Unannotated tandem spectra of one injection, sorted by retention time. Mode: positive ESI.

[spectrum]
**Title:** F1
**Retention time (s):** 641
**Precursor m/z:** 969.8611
#m/z	Abund
969.8638	100
940.8364	30
933.7900	15
923.8081	3
884.7791	3
641.5517	2
639.5361	1
625.5220	2
619.5644	9
593.5479	1
59.0631	4

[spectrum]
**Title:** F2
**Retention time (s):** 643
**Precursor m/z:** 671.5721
#m/z	Abund
671.5789	22
666.6212	16
617.5494	52
593.5509	11
589.5557	10
589.5242	6
587.5461	6
369.3520	100

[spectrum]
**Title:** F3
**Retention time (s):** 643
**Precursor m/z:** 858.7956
#m/z	Abund
601.5195	4
579.5358	100
551.5041	62

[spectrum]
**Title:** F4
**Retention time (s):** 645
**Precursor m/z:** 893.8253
#m/z	Abund
893.8249	100
886.7893	71
869.7984	4
860.8062	5
857.7589	9
601.5165	3
589.5557	13
587.5417	8
563.5394	4
59.0626	3

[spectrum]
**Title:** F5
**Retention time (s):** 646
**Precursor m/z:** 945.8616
#m/z	Abund
945.8628	100
942.8514	15
925.8238	2
893.8181	6
886.7837	2
645.5807	4
643.5676	1
629.5546	1
627.5368	1
619.5628	1
599.5033	2
59.0634	11

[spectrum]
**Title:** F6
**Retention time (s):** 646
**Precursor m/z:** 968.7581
#m/z	Abund
968.7494	6
959.8074	100
954.8543	13
883.7744	8
653.5507	4

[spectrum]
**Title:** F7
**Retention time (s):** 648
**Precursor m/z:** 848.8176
#m/z	Abund
589.5566	7
579.5337	100
577.5200	6
575.5042	40
551.5037	20
549.5230	6
549.4890	5

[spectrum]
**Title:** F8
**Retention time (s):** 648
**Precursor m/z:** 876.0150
#m/z	Abund
858.7664	14
848.7720	91
604.5394	7
603.5324	5
602.5205	60
601.5186	25
589.5558	11
579.5354	32
578.5204	54
577.5177	43
576.5052	65
575.5027	100
563.5250	6
551.5060	23
549.5236	7
549.4883	7

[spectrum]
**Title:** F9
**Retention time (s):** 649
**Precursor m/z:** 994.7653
#m/z	Abund
994.7684	94
936.8097	5
930.8521	6
913.8282	6
909.7900	100
657.5845	12
633.5822	60
631.5663	81
629.5513	57
605.5521	20
603.5358	67
601.5208	26
575.5037	11

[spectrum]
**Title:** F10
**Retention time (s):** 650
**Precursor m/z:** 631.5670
#m/z	Abund
631.5663	100
606.5556	74
603.5356	34

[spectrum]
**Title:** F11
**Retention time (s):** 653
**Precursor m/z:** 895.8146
#m/z	Abund
895.8192	100
892.8315	32
892.7566	2
622.5790	2
621.5731	3
619.5665	25
611.5396	2
608.5599	2
607.5635	4
605.5508	26
596.5626	2
595.5566	3
594.5479	4
593.5503	41
591.5349	34
580.5349	2
579.5323	7
577.5193	22
565.5559	6

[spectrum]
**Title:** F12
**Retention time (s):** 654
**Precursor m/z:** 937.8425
#m/z	Abund
912.8109	100
904.8373	5
895.8161	6
603.5330	4
565.5546	12

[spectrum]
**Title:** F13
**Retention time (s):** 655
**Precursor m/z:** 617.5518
#m/z	Abund
617.5546	80
411.0478	20
217.0185	100

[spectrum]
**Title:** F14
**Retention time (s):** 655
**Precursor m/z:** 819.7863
#m/z	Abund
819.7828	41
617.5519	100
617.1890	10
577.5146	7
563.5374	85
551.5004	4
537.5238	23
411.0479	8
217.0181	35

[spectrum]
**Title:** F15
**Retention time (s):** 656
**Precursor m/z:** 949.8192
#m/z	Abund
949.8289	100
944.8646	37
927.8395	2
923.8004	6
671.5958	2
647.5983	12
645.5811	10
629.5507	3
617.5496	3
601.5181	8
575.5014	2
59.0632	2

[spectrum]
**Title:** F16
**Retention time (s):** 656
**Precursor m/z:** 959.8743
#m/z	Abund
959.8835	100
949.8267	70
944.8625	9
660.6011	17
659.5982	8
632.5701	13
631.5656	7
604.5378	6
603.5364	4

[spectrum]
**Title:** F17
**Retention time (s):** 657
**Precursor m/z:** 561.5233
#m/z	Abund
561.5300	28
397.3811	19
369.3524	100
273.2543	4
243.2063	7
229.1953	5
215.1789	6
201.1630	5
161.1297	5

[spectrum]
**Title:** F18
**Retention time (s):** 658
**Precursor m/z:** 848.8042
#m/z	Abund
673.5978	89
668.6366	6
607.5645	100
577.5185	24
575.5026	100
563.5001	5
551.5028	41
549.4865	18
369.3501	46

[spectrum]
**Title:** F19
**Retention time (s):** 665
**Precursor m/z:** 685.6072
#m/z	Abund
685.6135	100
644.6163	2
457.3786	2
457.3414	2
457.3047	8
457.2062	3
457.1045	6
396.9879	11
393.0470	2
383.3672	42
383.3271	5
349.3533	2
332.9935	3
314.9874	6
301.2922	5
273.2585	2
269.0081	2
263.0762	3

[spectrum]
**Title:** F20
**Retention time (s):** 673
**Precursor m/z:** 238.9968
#m/z	Abund
238.9997	100
198.9884	7
197.1293	5
197.0928	26
197.0412	73
196.0395	29
195.0340	7
180.9799	13
170.0805	14
169.0988	4
163.0754	15
157.0280	3
155.0840	3
155.0447	12
154.0865	8
152.8889	4
152.0691	5
134.9789	3
117.9710	7
116.9685	19
105.0343	3
84.0828	4

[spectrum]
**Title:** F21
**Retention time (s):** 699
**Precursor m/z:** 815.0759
#m/z	Abund
815.0695	52
797.0581	73
621.0409	94
603.0301	100
445.0222	35
427.0119	24
184.0728	4

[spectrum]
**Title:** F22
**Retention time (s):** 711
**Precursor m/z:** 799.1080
#m/z	Abund
799.1049	19
786.6037	17
605.0759	39
587.0598	8
411.0476	100
217.0178	57

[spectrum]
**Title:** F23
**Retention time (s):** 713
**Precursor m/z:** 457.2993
#m/z	Abund
396.9890	100
371.0565	5
355.0043	7
332.9960	14
314.9864	46
263.0798	15
238.9990	8
221.0891	4
195.0371	4
59.0632	17

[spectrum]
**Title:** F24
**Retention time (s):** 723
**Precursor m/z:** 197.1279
#m/z	Abund
197.1301	54
155.9798	11
155.1148	11
155.0809	38
154.9941	7
154.9798	6
154.1046	4
154.0747	5
137.1051	6
137.0718	5
134.9796	5
118.9743	10
117.9715	29
116.9675	100
114.9522	4
113.0359	12
88.9373	14

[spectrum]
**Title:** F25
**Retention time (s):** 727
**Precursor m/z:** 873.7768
#m/z	Abund
873.7748	100
856.7488	8
788.5219	1
679.9782	2
602.5227	3
601.5193	2
600.5072	12
599.5042	6
578.5247	1
576.5074	20
575.5044	11
574.4930	4
573.4866	2
239.2365	1

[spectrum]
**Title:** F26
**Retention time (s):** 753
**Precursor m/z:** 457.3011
#m/z	Abund
457.3040	83
399.2524	6
396.9891	100
396.9205	5
371.0556	4
355.0010	5
332.9980	12
314.9855	45
263.0800	12
239.0001	8
59.0633	17

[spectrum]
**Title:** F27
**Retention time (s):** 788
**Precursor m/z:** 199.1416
#m/z	Abund
199.1440	100
181.1189	15
180.9781	5
176.0210	21
175.9848	25
158.0119	71
157.9745	41
157.1308	7
157.0975	39
140.0006	30
139.0856	7
138.9674	7
134.9578	4
98.9756	88
97.9915	6
84.0811	4
74.0994	5
71.9531	13
59.0634	5
57.9372	6
56.9666	12
54.9877	7

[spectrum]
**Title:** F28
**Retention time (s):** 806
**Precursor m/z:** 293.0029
#m/z	Abund
293.0030	19
287.0151	14
283.0229	4
274.9750	7
269.0045	100
256.9662	5
250.9934	59
235.0685	4
232.9833	39
166.8985	7
148.8885	56
146.8727	82

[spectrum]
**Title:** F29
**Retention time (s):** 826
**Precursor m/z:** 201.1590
#m/z	Abund
201.1595	100
178.0459	10
177.9785	16
177.0431	11
160.0375	13
159.9999	5
159.9696	25
159.1475	6
159.1108	22
159.0323	15
158.9990	6
142.0857	7
141.0023	21
140.0025	11
116.9848	6
100.0391	4
99.9794	32
98.9761	94
75.0581	6
71.9530	14
56.9682	4
54.9878	7

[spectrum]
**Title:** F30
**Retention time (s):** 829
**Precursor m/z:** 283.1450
#m/z	Abund
283.1483	44
279.1844	9
279.0941	100
260.0018	14
241.9964	7
241.0867	8
236.9930	29
227.0846	21
224.1492	7
219.0574	23
218.9829	18
201.0448	18
200.9723	19
196.1512	7
195.0387	9
182.0854	8
177.0078	17
171.0239	32
162.9889	7
149.0231	24
114.9616	22
59.0655	8

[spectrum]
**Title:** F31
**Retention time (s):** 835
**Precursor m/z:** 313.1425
#m/z	Abund
307.9626	6
289.9483	12
271.9386	6
228.9111	5
212.1694	4
205.0860	20
149.0226	100
91.0543	29
59.0631	4

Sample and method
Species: Rattus norvegicus
Preparation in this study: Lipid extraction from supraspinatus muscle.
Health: rotator cuff tear
Time: 30 days after surgery
Setting: right shoulder
Material: supraspinatus muscle
Project: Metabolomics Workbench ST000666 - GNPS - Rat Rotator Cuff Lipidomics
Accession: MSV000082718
